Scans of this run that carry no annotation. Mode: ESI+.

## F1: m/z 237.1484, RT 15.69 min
{"mass_to_charge": [133.0719,135.1570,137.0085,149.1291,159.0665,160.9885,163.0116,173.0357,175.0956,177.0014,178.9931,180.9253,183.0319,191.1583,195.0744,201.1655,209.0894,219.0696],
 "i": [41,141,72,100,1000,35,75,118,56,377,36,312,74,95,101,249,45,829]}

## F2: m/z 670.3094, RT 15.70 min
{"mass_to_charge": [215.1601,228.9675,243.2251,299.1479,311.2292,317.1289,335.0776,483.2608,516.5339,536.6469,537.1697,612.8544,616.7949,634.7111,635.2982,647.1858,651.8770,652.6545],
 "i": [167,209,109,864,181,1000,333,98,234,171,633,145,233,504,135,206,262,690]}

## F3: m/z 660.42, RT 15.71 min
{"mass_to_charge": [229.0634,264.8635,272.9645,317.2227,360.8570,361.3820,405.3395,424.1382,449.1571,464.1964,493.1635,537.2504,581.3788,614.4776,625.1976,628.0056,642.2172,643.2762],
 "i": [219,30,36,72,41,135,154,33,204,40,55,119,31,27,1000,34,33,352]}

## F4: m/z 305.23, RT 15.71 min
{"mass_to_charge": [150.9965,155.1377,158.9794,171.2214,172.8893,177.0462,189.1583,207.1015,213.0728,233.2817,247.1119,251.1435,259.2423,261.0050,269.1169,273.0920,277.1226,287.1034],
 "i": [90,36,63,26,65,26,36,103,21,26,28,131,42,30,879,28,66,1000]}

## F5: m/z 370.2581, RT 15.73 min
{"mass_to_charge": [204.9167,215.0508,219.1747,247.1177,253.3074,263.2437,281.1901,299.1960,307.1060,317.0654,324.3237,328.1525,332.3984,333.2978,335.0389,352.0979,352.9795,361.1936],
 "i": [20,15,18,20,23,14,101,385,26,1000,26,22,13,22,39,78,156,15]}

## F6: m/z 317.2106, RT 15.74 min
{"mass_to_charge": [169.1895,175.1910,183.1005,185.0407,187.0366,197.1205,203.1100,205.0829,211.1164,215.1400,229.1719,239.2046,253.1527,257.2502,263.2482,271.2507,281.1818,299.2062],
 "i": [33,41,52,58,44,48,64,105,35,84,34,46,52,35,63,35,210,1000]}

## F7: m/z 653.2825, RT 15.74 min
{"mass_to_charge": [221.0341,282.1656,331.2416,335.0448,356.2180,364.2843,391.1225,420.0388,450.0969,553.1429,589.4056,607.0522,609.1155,610.0026,617.5305,622.0135,635.2720,636.2816],
 "i": [292,129,143,292,188,160,254,149,126,181,167,1000,126,158,553,225,416,124]}

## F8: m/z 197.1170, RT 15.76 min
{"mass_to_charge": [107.0788,119.0614,132.9933,134.9741,136.9149,141.0123,151.0636,161.0563,168.9284,179.0595,180.0399],
 "i": [31,13,20,570,12,13,14,147,12,1000,19]}

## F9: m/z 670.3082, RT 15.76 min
{"mass_to_charge": [194.1971,271.3004,347.1115,391.0448,415.2531,453.9524,502.8253,544.2006,572.9956,602.8334,625.2470,634.3626,635.5834,636.2037,639.2390,652.4781,653.2281,654.6360],
 "i": [153,142,155,558,552,821,368,173,171,31,1000,81,50,180,233,478,287,135]}

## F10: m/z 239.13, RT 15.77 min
{"mass_to_charge": [135.1199,143.1253,149.0898,161.0803,162.9639,167.1321,177.0180,179.2205,181.1020,182.0397,189.0673,192.9884,195.1109,197.0247,202.9753,218.1971,221.0175,221.9790],
 "i": [46,39,37,60,125,44,36,75,71,41,34,44,39,191,145,31,1000,43]}

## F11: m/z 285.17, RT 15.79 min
{"mass_to_charge": [109.0405,147.1137,159.0302,183.0282,193.1343,207.1400,209.1416,212.8969,238.9930,240.2383,243.0028,247.2417,249.1347,255.9284,257.1369,264.0490,267.0481,275.7411],
 "i": [18,17,18,16,23,16,127,25,34,44,46,23,62,21,14,16,1000,30]}

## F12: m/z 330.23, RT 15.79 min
{"mass_to_charge": [202.8601,225.0233,249.0872,266.9596,273.0169,284.2683,284.9098,294.2812,295.1114,298.2997,312.1681,320.9596],
 "i": [14,64,100,1000,15,17,414,13,47,12,31,16]}

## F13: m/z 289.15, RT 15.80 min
{"mass_to_charge": [158.9072,173.1118,207.1816,220.9385,229.0712,231.2235,233.0302,235.0286,245.1916,246.1358,247.1553,247.8454,252.9116,257.0340,261.3174,271.0227,272.0442,277.0181],
 "i": [158,172,123,119,503,610,191,143,107,135,265,271,118,358,202,1000,227,177]}

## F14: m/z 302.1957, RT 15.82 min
{"mass_to_charge": [121.8813,129.1498,177.0917,192.1447,228.0100,239.0553,240.2285,241.2592,253.1314,256.1076,256.9818,258.9560,260.9344,266.2535,267.1237,283.3270,284.2230,285.0124],
 "i": [19,12,12,13,21,22,887,225,17,40,31,25,70,12,39,19,181,1000]}

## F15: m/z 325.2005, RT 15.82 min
{"mass_to_charge": [124.9903,137.0330,150.9964,153.0322,205.2076,212.0352,215.1335,233.1401,249.0981,251.2289,263.1082,268.1566,269.1553,279.2456,281.1806,289.2106,307.2011,325.2036],
 "i": [30,25,40,263,77,27,25,75,28,55,65,510,450,169,67,93,1000,369]}

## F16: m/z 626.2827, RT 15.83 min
{"mass_to_charge": [249.0119,251.0734,347.1334,354.9130,365.3163,401.0698,413.3713,457.2535,493.1630,527.2045,560.6981,563.1768,568.7291,573.3000,590.5186,591.1145,593.7827,608.0735],
 "i": [125,32,80,36,28,41,78,82,1000,32,103,88,44,591,142,514,29,134]}

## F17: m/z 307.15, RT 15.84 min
{"mass_to_charge": [115.0993,137.1371,144.8202,151.1962,207.0620,214.9294,224.9859,228.9404,247.0577,253.2961,265.9019,271.1080,275.0254,279.2512,288.0312,289.0954,290.1263,307.1502],
 "i": [17,21,36,30,25,15,16,19,84,63,57,72,17,23,49,1000,222,233]}

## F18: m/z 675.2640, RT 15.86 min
{"mass_to_charge": [248.9721,321.2822,339.2082,341.0269,357.0959,391.1891,423.4198,429.3432,431.3093,441.2393,467.1760,547.1492,565.2394,583.1115,621.2485,639.2048,656.3413,657.1464],
 "i": [24,26,26,475,38,57,36,27,27,27,28,107,119,289,31,276,18,1000]}

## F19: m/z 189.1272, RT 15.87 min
{"mass_to_charge": [104.9805,118.9805,129.0597,130.9235,133.0504,143.1014,145.0495,147.0323,147.9786,156.0441,156.9828,159.0942,161.1003,171.0602,173.9819],
 "i": [21,77,21,16,82,30,292,405,14,48,42,117,60,1000,37]}

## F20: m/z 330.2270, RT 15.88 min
{"mass_to_charge": [193.1805,203.0561,225.2171,249.1728,250.2244,266.9155,268.0184,269.2326,271.1429,277.3051,285.0430,286.0241,287.9565,290.1033,295.0482,296.2280,299.2220,313.1454],
 "i": [35,12,14,83,172,202,1000,14,441,15,136,452,14,22,68,24,15,288]}

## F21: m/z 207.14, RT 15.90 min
{"mass_to_charge": [84.9824,105.0104,106.9445,119.0361,121.0817,122.9917,133.0958,137.1563,144.9362,147.0170,149.0017,151.1382,161.0543,165.0419,171.0314,179.1111,186.0267,189.0866],
 "i": [20,25,19,28,19,308,23,16,90,547,38,22,179,44,185,30,31,1000]}

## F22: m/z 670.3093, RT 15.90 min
{"mass_to_charge": [285.2948,322.9567,355.2267,391.2303,479.1987,502.8926,530.2324,544.4072,549.3680,573.3370,603.4591,619.3157,632.9019,636.7968,637.3308,644.3481,654.3885,655.1274],
 "i": [431,229,343,382,327,258,212,222,285,295,206,414,697,1000,346,594,580,723]}

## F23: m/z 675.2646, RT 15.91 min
{"mass_to_charge": [321.1311,339.1452,341.0160,342.0525,391.3368,518.9371,530.0068,547.2092,548.2098,565.1063,566.1205,583.1650,584.1874,639.1244,639.8044,640.3798,657.1655,658.2350],
 "i": [77,49,516,75,55,36,39,195,54,186,39,175,130,206,68,40,1000,537]}

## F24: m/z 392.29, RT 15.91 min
{"mass_to_charge": [148.9431,149.9274,167.0056,167.9507,218.9730,259.8343,262.1764,278.8636,279.9937,284.2642,290.8204,300.3028,314.2947,315.1586,318.2067,351.0649,356.2614,374.2459],
 "i": [1000,676,309,195,37,47,59,156,348,42,37,53,41,35,35,96,78,156]}

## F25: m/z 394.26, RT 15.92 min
{"mass_to_charge": [186.1179,197.1328,226.9610,241.0827,249.0367,255.1894,267.0077,291.1432,313.2617,320.2280,331.1019,340.9435,348.8831,354.9684,357.3305,358.0936,376.2115,377.2420],
 "i": [59,64,78,73,130,50,91,74,151,73,434,79,306,56,68,272,1000,101]}

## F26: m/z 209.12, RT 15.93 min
{"mass_to_charge": [124.9854,127.1336,131.1311,133.0086,147.0493,148.9938,163.0380,164.8859,167.0470,167.9379,172.9561,177.0899,181.0076,182.1399,187.8844,189.2190,191.0360,192.1670],
 "i": [41,347,36,35,118,103,230,42,140,110,107,60,93,39,42,113,1000,50]}

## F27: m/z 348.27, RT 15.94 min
{"mass_to_charge": [155.0427,173.1472,179.1773,212.0858,213.1131,224.0892,236.0208,266.2163,273.8466,285.1372,294.8677,298.2660,307.0239,312.0739,313.0161,316.1179,330.1550,331.2338],
 "i": [130,323,113,107,297,233,103,96,105,210,139,174,122,205,433,186,1000,356]}

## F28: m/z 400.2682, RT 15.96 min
{"mass_to_charge": [199.1124,217.1217,230.9901,259.2458,261.2645,269.2538,279.2967,297.1214,310.7032,311.2869,315.1704,329.1461,337.1040,347.1320,351.7527,365.2187,382.0467,383.2814],
 "i": [136,155,83,94,77,194,110,260,154,296,135,532,98,1000,81,94,376,236]}

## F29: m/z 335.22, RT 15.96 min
{"mass_to_charge": [149.0507,157.1183,180.7778,183.1124,196.8191,205.0056,207.2142,231.1148,237.1376,254.2760,259.2353,271.2645,281.1345,289.2012,292.9235,299.1025,317.1670,318.0751],
 "i": [46,34,41,23,27,46,32,22,49,21,31,30,128,53,19,403,1000,19]}

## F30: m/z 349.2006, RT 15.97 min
{"mass_to_charge": [199.1074,201.1965,205.0641,212.8827,217.2169,246.9886,257.2277,259.2183,267.1628,273.0342,274.9788,279.0517,287.1260,295.2260,308.0039,313.1853,330.3203,331.1552],
 "i": [72,43,58,38,34,41,110,53,45,59,44,38,87,54,50,365,40,1000]}

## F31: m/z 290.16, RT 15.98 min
{"mass_to_charge": [155.0862,212.9558,244.0767,245.1034,261.0296,272.1891,272.8014],
 "i": [20,1000,43,137,16,64,204]}

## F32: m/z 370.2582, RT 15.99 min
{"mass_to_charge": [128.9118,147.0070,246.1752,259.1248,260.1455,273.1352,277.9856,293.2197,300.1765,317.1414,318.2676,325.1537,326.9454,335.0314,336.1767,353.0939,353.9289,362.1021],
 "i": [339,285,117,350,181,188,185,104,506,158,1000,348,93,118,765,884,113,177]}

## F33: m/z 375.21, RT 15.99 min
{"mass_to_charge": [231.0885,233.1685,259.1422,276.9742,289.1609,299.2128,311.3145,313.0855,315.2545,317.0465,318.2314,329.8067,331.1948,339.2829,356.2549,357.1416,357.9872,366.2333],
 "i": [52,29,190,40,26,127,30,51,36,69,26,52,35,218,43,1000,52,44]}

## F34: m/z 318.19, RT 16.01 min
{"mass_to_charge": [106.9860,188.0480,198.2141,204.1757,207.9655,210.0829,213.0312,216.0443,221.2060,226.2554,228.2541,246.1337,254.2281,264.2554,272.0999,274.0398,282.2461,300.2089],
 "i": [50,56,49,62,49,44,47,106,62,70,61,216,62,349,116,52,481,1000]}

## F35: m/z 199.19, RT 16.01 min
{"mass_to_charge": [70.9904,81.0758,82.9728,84.9813,97.0131,98.1164,106.8872,110.9878,112.0758,125.0878,128.9414,143.0557,153.0005,157.0039,157.9300,171.0976,178.0101,181.0158],
 "i": [41,42,105,60,80,85,51,79,43,55,56,122,58,160,1000,135,126,591]}

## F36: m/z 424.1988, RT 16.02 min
{"mass_to_charge": [184.2239,309.0897,312.3678,342.9861,344.2237,353.1842,361.0781,362.2921,373.2714,379.1178,383.0361,387.1724,389.0341,396.6546,405.0522,406.2756,406.9742,407.9799],
 "i": [210,334,220,194,338,431,941,229,367,504,354,498,279,227,205,1000,224,348]}

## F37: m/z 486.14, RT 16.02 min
{"mass_to_charge": [206.1690,225.2186,289.2682,331.3636,341.2828,379.0376,391.2833,409.1507,423.3033,444.3861,445.0035,448.3060,450.3751,454.3298,467.1171,468.1947,469.2047,477.3283],
 "i": [34,102,82,46,52,48,265,35,271,84,1000,220,36,67,48,71,127,416]}

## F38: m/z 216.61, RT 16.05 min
{"mass_to_charge": [90.9973,118.9182,131.0883,134.0157,156.9187,159.0169,159.8875,171.0671,172.8041,174.0451,175.0501,188.1104,189.0148,195.9740,197.9316,199.0379],
 "i": [12,15,22,15,17,27,30,71,17,15,19,25,27,1000,186,129]}

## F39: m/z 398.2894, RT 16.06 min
{"mass_to_charge": [153.1095,199.1105,201.2562,213.0661,219.1664,223.0671,229.2399,241.0905,253.1542,263.2748,268.0851,299.2852,317.0734,320.9511,326.8159,335.3403,380.0005,380.8241],
 "i": [97,102,76,84,80,76,99,100,141,75,73,387,1000,75,112,356,274,226]}

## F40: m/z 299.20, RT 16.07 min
{"mass_to_charge": [157.0454,171.0873,182.9615,197.1181,199.2165,211.1411,215.0398,221.0960,225.1281,229.0574,235.2959,237.1682,239.2081,243.1697,253.1424,257.1784,263.1831,281.1285],
 "i": [39,52,44,59,120,67,49,79,86,160,44,61,116,44,142,49,333,1000]}

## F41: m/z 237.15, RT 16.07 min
{"mass_to_charge": [118.9234,121.0693,133.0506,135.1742,148.9499,152.9422,157.0573,159.0859,173.1242,177.0954,181.0699,183.1584,191.2432,193.1257,195.1053,201.0132,209.2001,219.0547],
 "i": [35,30,36,34,38,26,85,287,89,122,169,221,54,52,86,278,42,1000]}

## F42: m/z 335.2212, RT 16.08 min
{"mass_to_charge": [121.0327,184.1860,198.1515,233.2067,238.2587,254.1647,260.2284,278.1041,282.0782,290.1778,291.0886,297.1133,299.3486,300.2021,304.1190,315.1555,317.2047,318.0832],
 "i": [19,39,22,34,36,30,38,21,219,21,35,43,25,604,107,21,38,1000]}

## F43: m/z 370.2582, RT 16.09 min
{"mass_to_charge": [183.0579,197.0052,201.0693,219.0719,229.1500,236.9916,239.1219,241.1277,253.1731,259.1994,263.2047,273.1756,276.9813,281.1083,299.1361,317.1031,334.9704,352.2382],
 "i": [33,35,22,55,26,185,14,22,18,32,73,13,16,157,555,1000,857,67]}

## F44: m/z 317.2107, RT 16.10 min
{"mass_to_charge": [139.0715,171.0514,183.0635,185.0543,187.0961,197.0368,199.0355,203.1227,205.0923,211.0694,215.0515,229.0527,239.2574,253.1658,263.1548,271.1685,281.2008,299.1309],
 "i": [46,30,39,39,34,36,30,54,50,30,38,113,35,58,116,36,272,1000]}

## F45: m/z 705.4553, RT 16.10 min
{"mass_to_charge": [315.2914,357.2023,359.2502,391.0850,403.2509,465.1841,474.0631,486.8953,573.4138,593.1471,600.7487,621.0380,635.2789,643.6013,647.2853,661.9122,668.5806,687.1854],
 "i": [128,107,182,303,298,147,185,131,161,309,375,154,77,196,564,92,86,1000]}

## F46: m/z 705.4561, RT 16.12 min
{"mass_to_charge": [317.3190,362.9781,391.0174,398.2017,449.1562,462.0390,501.0468,531.1666,558.4576,590.2548,616.4504,618.5697,625.1667,635.1245,642.9282,661.2198,670.2822,688.1085],
 "i": [107,164,161,130,159,120,89,237,250,96,43,122,17,113,167,54,106,1000]}

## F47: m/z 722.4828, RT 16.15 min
{"mass_to_charge": [248.0917,261.1991,359.0283,371.2411,383.1427,391.1826,397.1859,422.7472,472.3199,511.8549,573.2885,646.1865,657.3367,677.3337,683.4344,687.3927,704.5812,705.2542],
 "i": [227,100,657,363,82,378,330,181,270,307,128,274,93,861,314,722,274,1000]}

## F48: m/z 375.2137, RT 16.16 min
{"mass_to_charge": [162.0537,180.0785,191.0702,207.0217,219.0666,259.1429,260.0837,277.1149,278.0670,287.0778,299.2805,305.0697,306.2251,316.2676,339.1850,340.2686,357.1690,358.1955],
 "i": [44,142,27,82,52,364,73,189,64,28,57,505,105,34,99,46,1000,272]}

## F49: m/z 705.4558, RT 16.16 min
{"mass_to_charge": [227.0879,315.0090,353.3205,355.1487,361.2556,373.0605,391.1184,407.2527,459.2874,469.2257,493.2419,528.9968,530.6177,549.2830,588.6990,619.2822,689.1968,690.2433],
 "i": [76,90,94,356,371,140,1000,77,82,129,110,76,190,101,92,104,436,161]}

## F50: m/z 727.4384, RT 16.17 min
{"mass_to_charge": [375.1603,376.2055,377.1468,391.2582,457.1425,479.2657,497.1973,563.5179,573.2553,577.2772,595.3470,613.2784,639.2840,657.3335,675.2010,683.1038,693.2402,711.1624],
 "i": [377,374,709,160,116,139,194,147,160,505,513,629,115,295,511,108,1000,707]}

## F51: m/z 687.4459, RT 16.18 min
{"mass_to_charge": [313.0224,347.1402,391.3508,399.3683,447.3229,472.0768,505.4524,525.3394,615.1925,637.3094,641.3187,650.2573,651.3503,655.3153,657.3708,667.1599,669.2608,670.2648],
 "i": [377,435,628,167,205,297,323,669,421,170,208,170,1000,416,262,166,578,611]}

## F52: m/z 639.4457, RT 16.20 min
{"mass_to_charge": [264.0031,315.1661,325.3379,369.1677,391.4734,441.8287,483.3189,489.2423,536.3048,545.9471,563.2467,565.4498,575.2475,580.5013,602.8829,603.4230,607.2054,621.2734],
 "i": [215,116,209,271,373,172,215,244,63,250,137,127,451,106,74,260,83,1000]}

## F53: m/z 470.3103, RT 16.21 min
{"mass_to_charge": [235.2475,252.2357,276.3237,315.3509,343.3899,353.2193,389.1247,399.2648,406.2040,407.1387,411.1178,417.3549,434.2835,435.1698,448.4759,452.2626,453.1870,461.1611],
 "i": [70,132,147,89,106,77,64,174,97,259,104,251,107,1000,104,461,285,173]}

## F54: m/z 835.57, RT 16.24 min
{"mass_to_charge": [307.1294,353.0971,384.8613,469.2283,552.9634,567.5565,613.2476,663.4238,679.3591,721.2500,746.3000,785.1240,786.1996,789.5957,799.5358,803.1744,807.4573,817.1859],
 "i": [993,557,303,585,287,497,305,852,172,109,795,247,258,635,217,1000,388,761]}

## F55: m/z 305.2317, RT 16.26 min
{"mass_to_charge": [140.9532,154.9231,158.9121,172.8861,189.0695,206.8775,231.1502,245.1400,251.1615,259.0154,263.0999,269.0961,287.0115],
 "i": [47,25,89,71,35,11,10,82,250,12,12,1000,673]}

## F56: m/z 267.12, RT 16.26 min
{"mass_to_charge": [85.1012,95.0578,106.8912,119.0515,123.0900,173.1155,185.0443,191.0434,207.1341,213.1180,221.0274,224.9720,225.8604,229.8921,231.1080,235.2829,249.1534,254.9614],
 "i": [22,21,56,20,20,40,91,40,110,18,68,104,27,28,170,29,1000,34]}

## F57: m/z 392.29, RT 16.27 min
{"mass_to_charge": [148.9835,149.9044,166.8829,167.7924,206.9202,208.2314,260.3126,261.3172,276.0746,278.9801,280.0837,306.0906,316.1295,322.2306,354.2938,356.1440,374.1461,375.2174],
 "i": [1000,615,255,102,59,47,75,185,116,226,268,55,53,90,49,126,261,49]}

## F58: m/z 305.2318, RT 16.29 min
{"mass_to_charge": [141.0534,144.9019,155.1618,156.1606,158.8400,159.9014,173.0104,174.0156,217.0133,245.2293,246.1637,252.0760,265.0499,269.2761,270.1064,274.2164,288.0240,289.0817],
 "i": [21,97,28,32,20,73,19,41,114,34,132,421,49,26,874,23,846,1000]}

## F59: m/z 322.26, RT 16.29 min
{"mass_to_charge": [129.0316,149.0383,196.0158,212.1067,215.1128,228.9715,229.8651,230.9447,239.9485,262.1448,272.2417,276.1577,280.2598,286.2710,290.1490,304.1306,305.1309,308.2278],
 "i": [41,40,64,85,48,64,67,95,42,41,52,164,40,171,92,217,1000,40]}

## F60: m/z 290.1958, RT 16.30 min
{"mass_to_charge": [144.9319,157.0393,170.9158,177.1195,205.0725,209.0085,219.1983,227.1216,229.1628,231.1802,233.1464,234.9913,245.1136,246.1467,250.1073,255.1733,273.0130,273.9360],
 "i": [72,96,122,59,89,73,63,327,109,126,116,74,158,406,223,305,1000,104]}

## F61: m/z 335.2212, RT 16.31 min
{"mass_to_charge": [121.1195,145.0320,148.9916,189.1695,197.0601,205.2193,207.1892,229.2780,233.0991,263.1916,265.1746,271.2892,275.0909,281.1591,287.1709,289.2727,299.1864,317.1428],
 "i": [24,24,24,29,85,57,76,62,23,51,31,24,58,175,39,48,671,1000]}

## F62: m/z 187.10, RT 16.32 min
{"mass_to_charge": [85.0135,87.9396,94.8954,96.8902,100.9580,110.9232,114.8709,123.1078,124.8540,128.9127,140.9415,142.9365,144.9749,145.8810,151.1427,154.9504,159.1229,169.0528],
 "i": [27,28,21,13,123,1000,24,26,32,412,16,30,47,83,10,101,29,275]}

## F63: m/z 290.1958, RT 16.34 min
{"mass_to_charge": [187.2151,208.0482,227.0105,229.1964,230.1409,232.2348,234.1552,240.2196,244.9399,247.2225,248.0923,253.1618,264.2263,271.2535,272.1054,272.8462,279.8821,281.7817],
 "i": [30,46,25,74,38,24,48,49,1000,27,89,24,33,94,213,85,39,60]}

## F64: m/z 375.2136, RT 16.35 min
{"mass_to_charge": [161.2095,191.2097,207.0863,219.1341,247.1507,259.0931,261.3210,277.1425,301.3059,305.0952,306.1847,311.0972,321.3066,329.1238,339.0660,356.1774,357.1768,358.2373],
 "i": [18,19,53,114,24,241,24,87,18,449,58,31,26,30,140,43,1000,64]}

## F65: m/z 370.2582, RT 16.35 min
{"mass_to_charge": [129.0500,179.0763,196.9605,197.8937,220.1540,236.9470,237.9530,258.9012,264.1273,282.2178,299.0621,300.2011,316.9933,318.1259,325.1341,334.9345,335.9599,353.2130],
 "i": [88,45,87,70,68,68,237,141,55,149,45,578,92,1000,164,96,485,174]}

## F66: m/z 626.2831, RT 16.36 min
{"mass_to_charge": [248.9562,255.1948,347.2751,392.3749,395.1262,411.3135,422.4805,459.2381,475.4211,493.0151,495.0790,545.6390,573.1598,591.0924,593.9577,605.7842,608.2349,609.1840],
 "i": [40,47,138,52,57,23,31,36,58,684,34,34,627,1000,40,25,62,442]}

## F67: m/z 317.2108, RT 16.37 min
{"mass_to_charge": [149.1091,158.9845,186.0887,187.8860,190.0516,197.2139,204.2288,217.1294,229.2392,230.1403,240.1745,258.2244,264.2040,272.0026,272.9345,282.2194,300.2172,309.3530],
 "i": [22,22,27,22,42,29,53,20,28,126,25,27,86,37,28,224,1000,34]}

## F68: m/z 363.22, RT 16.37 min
{"mass_to_charge": [108.9462,112.9467,157.1505,161.0066,169.2186,187.0589,193.0149,223.1558,235.1144,253.1545,271.1540,282.1975,289.1536,305.1945,313.2890,327.1357,344.2349,345.2054],
 "i": [149,331,213,147,151,183,165,190,196,146,563,142,690,136,170,197,134,1000]}

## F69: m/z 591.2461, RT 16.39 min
{"mass_to_charge": [185.1100,237.1283,255.3039,273.1405,281.2499,291.0802,299.2208,347.2389,364.9172,400.2824,426.9998,509.0656,547.1963,554.5427,555.4581,563.2633,573.0577,579.0056],
 "i": [45,47,112,166,25,71,38,324,144,74,31,26,65,43,40,35,1000,29]}

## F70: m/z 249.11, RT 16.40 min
{"mass_to_charge": [120.8995,135.0361,143.1315,147.1377,149.0848,163.1021,166.9986,171.1667,181.1833,185.0997,189.1130,193.1271,203.1590,207.1726,207.8484,213.0830,231.0489,239.9288],
 "i": [24,34,32,110,50,266,45,42,26,95,48,62,56,38,28,296,1000,34]}

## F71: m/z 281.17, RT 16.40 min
{"mass_to_charge": [105.0157,127.0247,129.1355,145.1565,147.0559,161.1060,171.0730,175.1115,177.0510,179.0721,189.1187,197.2095,199.1016,207.1241,221.2007,245.1490,249.1345,263.0834],
 "i": [67,156,68,66,256,192,667,61,91,173,183,49,47,312,58,297,50,1000]}

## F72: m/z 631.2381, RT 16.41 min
{"mass_to_charge": [307.2274,313.0140,387.4155,397.1532,405.2597,415.3088,435.3986,459.2794,467.1111,469.1439,489.2069,515.2361,533.0033,539.3036,585.1583,595.4140,613.2257,613.7631],
 "i": [188,118,135,77,827,120,67,68,64,53,54,604,187,128,98,145,1000,52]}

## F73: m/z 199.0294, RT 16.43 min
{"mass_to_charge": [68.8846,71.9855,78.9375,80.9325,82.9585,92.9318,95.0035,96.9961,100.0243,106.8898,110.8878,113.9265,120.9514,124.9696,128.1383,157.1330,157.9381,181.0517],
 "i": [348,257,188,365,845,385,460,703,381,349,355,255,512,226,268,221,1000,448]}

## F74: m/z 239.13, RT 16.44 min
{"mass_to_charge": [110.9416,117.0456,125.0618,132.8219,136.9900,137.9495,139.9842,162.9856,171.0813,175.1662,179.0399,180.1181,197.0592,203.0847,211.1436,218.1996,221.0998,222.1311],
 "i": [29,47,21,60,13,15,14,1000,20,30,163,16,128,72,50,70,176,25]}

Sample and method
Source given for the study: sea water
Mass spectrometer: TSQ Vantage (Thermo Scientific)
Sample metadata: method: reverse phase LC, TSQ Vantage SRM, ESI; setting: coastal bay, surface water; material: surface seawater
Project: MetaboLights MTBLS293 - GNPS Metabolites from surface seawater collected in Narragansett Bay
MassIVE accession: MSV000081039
